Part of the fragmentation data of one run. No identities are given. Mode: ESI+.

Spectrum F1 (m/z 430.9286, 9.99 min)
strong (>30%): 226.950 158.963
medium (5-30%): 429.260 429.316 429.331 135.116 371.238 335.255 410.405 361.228 375.257 347.772 123.043 260.197 414.410 295.014 362.201 53.989

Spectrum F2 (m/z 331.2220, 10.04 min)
strong (>30%): 273.163 123.043 176.147 301.154 111.116 219.109 303.143 122.067 135.118 285.182 305.132 145.031 152.169 327.051 120.098
medium (5-30%): 275.115 329.196 211.962

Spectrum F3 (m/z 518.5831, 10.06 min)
strong (>30%): 270.313 515.371 407.278 516.377 317.255 429.287 516.336 477.223 516.456 516.526 516.561 232.094 405.304 279.091 107.968 200.958 299.060 319.183

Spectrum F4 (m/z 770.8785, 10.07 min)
strong (>30%): 226.949 362.926 184.073
medium (5-30%): 494.569 495.557 430.912 481.516 498.897 158.964 768.666 294.939 143.010 467.539 291.229 405.340 335.143 363.933 494.809

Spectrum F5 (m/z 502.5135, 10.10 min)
strong (>30%): 226.953 500.530 228.960 158.963 291.224 499.332 437.236 445.262 500.384 378.258 457.397 249.185 252.877 134.072 275.172 216.068 121.097 243.068

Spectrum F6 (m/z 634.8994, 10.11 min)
strong (>30%): 226.950
medium (5-30%): 158.963 631.528 632.947 632.479 90.972 109.076 631.585 632.547 418.374 295.165 633.339 121.102 417.365 130.080 135.007 283.258 242.947

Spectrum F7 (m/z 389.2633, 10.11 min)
strong (>30%): 123.081 165.092 331.269 345.171 164.103 301.210 331.187 215.122 287.153 126.098 329.168 184.894 291.228 319.255 333.195 334.275 335.175 153.091

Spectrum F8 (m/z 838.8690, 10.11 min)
strong (>30%): 430.914 494.568 226.950 362.923 498.897
medium (5-30%): 480.551 495.564 566.881 496.563 278.005 721.513 364.960 363.930 351.142 362.876 652.937 447.307 241.095

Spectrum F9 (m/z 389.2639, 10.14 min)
strong (>30%): 387.234 331.197 333.221 121.097 193.089 341.192 217.160 255.038 336.316 260.136 313.171 101.077 301.120 322.142 372.263 135.090 164.920 183.131

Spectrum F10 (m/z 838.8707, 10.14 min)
strong (>30%): 494.569 430.912 495.568 362.926 496.570
medium (5-30%): 498.902 226.948 499.884 482.531 523.625 391.270 307.966 457.403 180.079 442.399 481.541 467.539 775.523

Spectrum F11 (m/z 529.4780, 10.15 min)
strong (>30%): 527.442
medium (5-30%): 526.346 191.108 209.080 175.137 277.064 147.112 237.107 469.413 159.976 484.242 294.033 335.182 253.147 215.066 527.315 471.412 492.564

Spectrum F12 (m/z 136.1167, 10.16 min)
strong (>30%): 121.086 120.080 106.065 95.060 120.066 94.068 108.078 109.086
medium (5-30%): 121.051 111.072 122.083 123.926

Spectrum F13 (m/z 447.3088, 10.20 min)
strong (>30%): 445.325 445.356 445.239 445.275 445.292 235.128 106.950 389.250 403.317
medium (5-30%): 218.911 387.220 333.173 333.269 401.385 245.069 101.099 137.058 395.220

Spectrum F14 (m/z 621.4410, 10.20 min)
strong (>30%): 619.406 226.950 618.412 419.324 619.447 619.337 216.918 205.187 235.130 283.272
medium (5-30%): 473.842 298.909 139.084 533.350 389.303 464.263 550.666 185.124

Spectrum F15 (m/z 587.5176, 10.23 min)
strong (>30%): 585.489 500.498 193.089 527.439 512.297 117.088 345.197 265.113 584.873 119.998 123.044 303.241 446.008 541.506 315.730 585.365 108.083 235.121

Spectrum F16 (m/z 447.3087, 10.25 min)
strong (>30%): 149.024 445.281 445.327 445.358 235.098 277.140 107.963 179.065 353.197 223.090 361.318 123.037 148.118 193.084 195.052 235.133 221.073 178.982

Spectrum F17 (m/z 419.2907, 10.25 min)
strong (>30%): 417.257 417.299 417.227 417.337 417.372 409.446 249.116 124.048 379.177 154.085 263.108 268.159 333.211 359.174 375.253 237.112 291.269 353.254

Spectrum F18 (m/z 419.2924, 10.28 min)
strong (>30%): 417.273 417.354 189.096 286.359 151.075 125.089 158.962 307.180 294.138 349.182 417.388 245.110 293.135 358.242 222.902 287.163 404.237 263.151

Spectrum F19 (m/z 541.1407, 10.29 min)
strong (>30%): 538.583 539.593 502.495 537.578 254.280 301.063 492.550 493.554 282.315 520.575
medium (5-30%): 299.069 150.050 539.411 268.297 140.147 149.051 168.182 283.313

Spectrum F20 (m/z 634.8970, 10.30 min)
strong (>30%): 226.950
medium (5-30%): 362.929 277.143 632.528 631.566 158.961 151.151 363.146 502.289 279.164 365.226 349.168 575.342 235.133 603.560 625.596 389.343 445.510

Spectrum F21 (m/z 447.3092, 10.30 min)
strong (>30%): 445.291 445.246 391.191 233.120 301.233 231.098 261.154 303.209 107.966 207.207 277.136 302.177 401.270 273.112 313.111 389.252 237.140 273.184

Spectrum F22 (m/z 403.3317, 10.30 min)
strong (>30%): 317.199 401.300 163.072 111.122 176.086 314.205 274.175 157.171 267.161 291.125 150.125 252.877 334.246 344.242 291.081 158.963 261.128 401.389

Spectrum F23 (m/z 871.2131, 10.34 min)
strong (>30%): 494.565
medium (5-30%): 495.570 311.016 869.650 430.913 226.951 447.904 496.575 838.092 376.144 737.459 830.309 286.927 868.776 165.089 395.406 494.661 295.209

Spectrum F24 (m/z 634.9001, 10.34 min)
strong (>30%): 226.952
medium (5-30%): 294.937 347.256 494.568 631.529 158.964 130.158 377.311 369.018 632.517 133.085 191.061 181.122 115.074 475.405 495.347 297.162 478.252

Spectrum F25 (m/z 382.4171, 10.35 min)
strong (>30%): 158.155
medium (5-30%): 293.174 163.073 173.139 239.156 90.980 130.124 247.250 110.101 176.016 173.170 319.185 181.082 199.146 226.160 172.168 189.067 295.271

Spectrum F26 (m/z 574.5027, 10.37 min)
strong (>30%): 571.473 572.509 572.463 437.240 218.918 571.419 234.902 473.431 269.303 279.161 417.334 375.318
medium (5-30%): 315.217 301.023 513.451 227.025 355.831 471.410

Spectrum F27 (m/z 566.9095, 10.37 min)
strong (>30%): 226.952
medium (5-30%): 158.962 565.361 520.580 564.419 563.387 242.283 361.201 123.117 377.368 546.574 473.366 123.043 151.056 161.060 284.302 173.049 254.288

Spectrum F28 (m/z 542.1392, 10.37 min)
strong (>30%): 502.490 539.597 302.055 200.949 539.282 503.497 521.574 132.995 282.057 540.603 219.142 539.862 123.112 493.548 178.089 209.087 282.331 477.311

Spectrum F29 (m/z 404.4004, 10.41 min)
strong (>30%): 331.203 135.004 401.318 152.149 317.210 250.140 314.189 343.184 361.224 249.115 347.189 194.080 242.079 251.127 282.159 287.135 164.073 235.124

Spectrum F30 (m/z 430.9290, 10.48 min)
strong (>30%): 158.963 429.275
medium (5-30%): 429.337 373.308 429.318 180.054 371.235 375.321 122.093 262.110 374.180 176.969 429.212 123.078 292.039 295.146 416.214 365.203

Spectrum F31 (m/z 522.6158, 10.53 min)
strong (>30%): 520.578
medium (5-30%): 520.322 282.318 519.313 447.305 519.568 519.840 184.886 235.176 237.154 136.123 207.141 407.164 144.983 359.308 149.083 174.095 228.230

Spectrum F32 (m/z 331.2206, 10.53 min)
strong (>30%): 329.197 188.098 137.103 328.997 131.964 206.140 313.195 123.127 96.089 195.096 209.079 275.105 158.096 169.084 191.171 225.214 162.009 273.170

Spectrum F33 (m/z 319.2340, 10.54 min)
strong (>30%): 245.069 206.154 123.041 191.060 162.118 277.172 317.191 220.064 227.022 261.105 184.891 259.195 213.064 301.143 317.127 317.266
medium (5-30%): 303.732 212.991

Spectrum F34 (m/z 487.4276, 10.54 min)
strong (>30%): 485.397 123.039 360.252 401.295 429.341 391.249 444.376 444.775
medium (5-30%): 193.082 370.233 153.009 258.280 358.154 178.054 401.257 204.085 281.002 223.128

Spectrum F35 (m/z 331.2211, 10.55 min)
strong (>30%): 81.947 329.195 97.067 131.962 147.094 109.063 110.998 177.030 275.132 124.089 123.038 123.078 138.135 177.093 273.167 194.165 306.088 172.018

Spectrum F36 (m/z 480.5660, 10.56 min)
strong (>30%): 169.091 240.257 287.320 226.245 436.479 121.103 123.116 220.229 233.113 311.354 282.328 251.123 269.168 277.132 309.163 209.076 420.308 121.088

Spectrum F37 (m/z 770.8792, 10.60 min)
strong (>30%): 430.910 498.896 362.926 494.567 566.883 226.951 634.890 431.915
medium (5-30%): 634.858 347.147 767.437 768.321 115.074 563.832 595.358 351.224 186.122 106.949

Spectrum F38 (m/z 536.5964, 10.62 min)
strong (>30%): 282.318 270.312 284.291 494.565 479.534 177.086 248.063 280.069 379.287 506.468 239.087 462.361 163.158 495.255 521.416 164.090 478.360 215.094

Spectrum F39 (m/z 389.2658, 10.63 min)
strong (>30%): 387.233 300.791 331.188 221.129 99.890 193.085 295.180 179.107 251.155 236.117 330.247 345.284 263.122 303.191 359.270 175.076 274.145 289.097

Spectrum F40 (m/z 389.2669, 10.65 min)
strong (>30%): 387.236 341.206 280.812 218.246 140.048 215.126 149.023 287.151 291.135 191.069 164.103 387.206 233.111 318.209 147.117 187.912 251.124 322.759

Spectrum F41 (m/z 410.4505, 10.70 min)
strong (>30%): 158.151 207.132 156.134 291.229 185.118 259.210 207.055 223.094 251.129 321.233 394.199 265.176
medium (5-30%): 273.071 343.215 235.129 296.329 165.111 237.108

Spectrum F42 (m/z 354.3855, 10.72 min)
strong (>30%): 337.359 336.367 137.094 295.153 127.123 284.297 170.150 285.295 352.097 98.112 298.326 123.085 336.345 336.400 217.040 253.102 274.135 298.304

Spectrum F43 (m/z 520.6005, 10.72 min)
strong (>30%): 436.491 237.103 518.569 255.301 490.454 517.475 299.056 117.094 270.315 518.346 107.968 123.094 193.235 298.307 503.507 181.116 516.221 235.161

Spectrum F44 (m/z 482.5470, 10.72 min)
strong (>30%): 480.545
medium (5-30%): 258.278 480.285 254.283 274.145 452.355 391.199 151.143 150.929 174.119 194.160 256.265 353.196 183.063 351.175 235.231 421.265 153.907

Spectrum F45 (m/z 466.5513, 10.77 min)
strong (>30%): 464.308 463.316 463.293 303.295 463.351 123.041 123.115 161.093 422.343 253.003 178.990 223.086 158.967 229.137 376.261 253.133 305.208 344.870

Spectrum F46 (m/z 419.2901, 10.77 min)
strong (>30%): 417.254 403.249 417.291 361.162 417.770 193.082 291.192 247.130 163.079 213.009 333.203 306.203 417.375 216.918 229.107 179.064 264.166 374.257

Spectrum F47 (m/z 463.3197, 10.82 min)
strong (>30%): 461.315 461.363 309.201 461.274 373.238 372.233 127.078 329.169 188.059 155.086 403.287 347.312 389.279 128.080 427.741 333.280 193.087 444.370

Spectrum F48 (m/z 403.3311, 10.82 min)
strong (>30%): 401.291 149.097 202.155 135.091 158.959 165.085 401.264 263.121 317.211 378.236 281.161 279.116 139.107 265.099 335.179 223.139 330.191 333.195

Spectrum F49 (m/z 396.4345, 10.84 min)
strong (>30%): 172.170 173.172
medium (5-30%): 158.153 310.351 209.079 186.183 114.102 170.804 261.115 68.982 95.081 121.097 172.097 277.145 123.116 175.023 198.118 202.014

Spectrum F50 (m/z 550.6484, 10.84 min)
strong (>30%): 548.575 547.406 181.051 254.283 494.562 282.310 298.310 327.140 536.574 138.067 297.311 548.538 117.092 537.084 284.290 531.036 548.277
medium (5-30%): 389.267

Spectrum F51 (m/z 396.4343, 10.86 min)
strong (>30%): 172.168
medium (5-30%): 173.173 154.156 159.156 149.131 119.083 394.210 394.309
weak (<5%): 137.058 186.187 200.199 126.125 125.020 327.204 137.133 294.317 277.254 378.402

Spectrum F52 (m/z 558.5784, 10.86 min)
strong (>30%): 555.462 413.343 347.146 556.477 108.082 193.040 293.213 294.311 424.357 555.857 443.353 226.953 319.147 395.207 483.394 122.096 258.225 217.115

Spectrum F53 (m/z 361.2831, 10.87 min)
strong (>30%): 158.965 119.088 122.996 90.979 124.076 331.159 359.265 185.112 321.119 301.146 179.142 275.154 104.968 172.000 291.223 263.119 321.212 293.128

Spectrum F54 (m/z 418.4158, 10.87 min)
strong (>30%): 371.236 361.264 416.355 415.247 217.044 166.095 270.829 179.105 122.093 281.127 361.237 118.964 281.095 293.139 164.148 303.179 320.228 167.104

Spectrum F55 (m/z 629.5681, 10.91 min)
strong (>30%): 627.523 371.253 363.226 563.376 226.950 612.535 127.139
medium (5-30%): 569.492 627.412 417.386 419.245 573.367 541.528 627.916 467.452 591.436 273.184 369.112

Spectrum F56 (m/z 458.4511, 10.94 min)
strong (>30%): 350.340 351.346 332.325 443.346 393.247 458.458 309.335 346.128 268.193 167.882 305.103 123.041 144.980 199.029 189.016 215.117 369.218 305.138

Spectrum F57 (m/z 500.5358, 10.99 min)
strong (>30%): 497.576 158.962 226.949 498.549
medium (5-30%): 497.310 307.158 90.978 498.318 469.285 105.070 217.013 261.150 228.954 227.948 443.253 498.498 349.144 425.301

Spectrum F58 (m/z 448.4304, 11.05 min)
strong (>30%): 416.382 178.986 387.199 317.241 257.800 417.381 445.368 446.330 446.359 96.043 265.112 445.328 316.093 219.126 325.286 345.159 224.173 48.007

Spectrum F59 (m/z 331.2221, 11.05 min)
strong (>30%): 158.101 108.082 219.103 172.120 59.957 259.150 329.405 240.282 261.138 293.129 185.145 222.056 244.151 123.078 242.131 146.095 224.229 162.057

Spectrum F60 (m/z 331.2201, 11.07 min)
strong (>30%): 329.218 263.128 205.113 245.201 289.182 301.071 119.075 213.111 231.095 304.222 234.170 329.254 190.088 198.996 122.067 247.121 178.163 259.856

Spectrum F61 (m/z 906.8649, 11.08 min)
strong (>30%): 430.915 566.893 226.952 522.601 523.601 904.606 508.580 495.563
medium (5-30%): 375.290 509.577 221.085 589.454 261.061 362.925 374.254 498.907 228.948 431.918

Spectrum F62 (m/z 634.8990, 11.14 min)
strong (>30%): 226.950
medium (5-30%): 158.963 227.950 631.555 522.599 294.935 633.103 633.359 247.165 419.253 136.170 211.131 277.063 311.289 321.249
weak (<5%): 233.077 241.107 515.439

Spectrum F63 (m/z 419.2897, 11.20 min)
strong (>30%): 417.260 417.425 235.131 359.228 417.208 416.425 207.133 307.236 226.969 417.339 305.122 153.044 157.089 251.080 284.162 133.097 251.137 319.131

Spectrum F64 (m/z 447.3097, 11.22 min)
strong (>30%): 445.276 445.361 445.245 445.319 364.654 395.220 427.393 178.985 333.278 311.183 385.271
medium (5-30%): 173.051 380.179 391.208 263.184 309.157 331.202 214.178

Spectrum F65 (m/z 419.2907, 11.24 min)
strong (>30%): 416.423 417.260 263.122 417.292 219.023 153.049 235.126
medium (5-30%): 417.224 292.120 223.104 361.268 360.220 347.135 146.971 197.077 331.184 349.204 191.068

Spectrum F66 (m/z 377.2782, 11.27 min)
strong (>30%): 375.241 107.964
medium (5-30%): 172.993 176.995 375.204 137.107 125.091 261.147 321.166 303.121 175.107 339.197 375.319 332.293 321.205 135.071 136.116 209.142

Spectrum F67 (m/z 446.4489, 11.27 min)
strong (>30%): 389.268 158.964 303.166 207.095 362.195 385.261 195.092 233.050 306.234 385.323 225.112 277.155 307.259 178.992 233.119 275.147 340.360 193.079

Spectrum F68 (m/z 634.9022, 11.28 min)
strong (>30%): 226.949
medium (5-30%): 158.964 350.810 565.338 227.952 351.235 362.923 632.539 632.390 123.116 341.023 522.599 49.018 577.502 587.841 257.267 521.590 173.086

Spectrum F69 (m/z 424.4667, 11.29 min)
strong (>30%): 123.040 200.200 357.142 194.055 312.326 180.068 149.057 293.170 163.153 228.227 235.088 191.072 323.185 353.193 297.143 355.148 102.090 201.204

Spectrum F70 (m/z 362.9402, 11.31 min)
strong (>30%): 361.269 158.962 361.229
medium (5-30%): 251.121 361.164 153.056 275.204 360.262 361.187 64.074 209.077 294.133 343.187 90.975 179.067 249.184 277.139 277.179

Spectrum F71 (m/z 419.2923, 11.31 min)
strong (>30%): 417.423 417.248 158.962 417.233 417.262 416.425 209.094
medium (5-30%): 170.152 150.086 216.928 352.306 309.132 289.219 360.203 251.117 293.132 307.144 401.299

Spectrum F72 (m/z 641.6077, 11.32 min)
strong (>30%): 226.952 639.520 583.532 639.562 207.781 638.684 245.082 638.442 393.252 319.223 359.168 333.216 597.400 353.009 234.920 263.126 301.046 522.585

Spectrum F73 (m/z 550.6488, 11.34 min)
strong (>30%): 282.316 268.299 548.355 547.330 368.370 277.185 463.993 489.426 492.535 123.039 279.127 368.851 289.260 487.403 521.757 209.073 222.189 226.950

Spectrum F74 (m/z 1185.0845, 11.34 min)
strong (>30%): 522.594 523.599
medium (5-30%): 524.599 226.947 498.885 519.236 1113.260 505.330 789.724 541.406 526.244 843.223
weak (<5%): 377.266 828.778 641.990 790.570 158.968 523.682

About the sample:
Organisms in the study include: Acropora, Porites
MS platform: maXis
Transect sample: A
Extract: 70% methanol
Setting: Vostok island
Material: coral or algae tissue disc
Method: maXis qTOF positive mode
Project: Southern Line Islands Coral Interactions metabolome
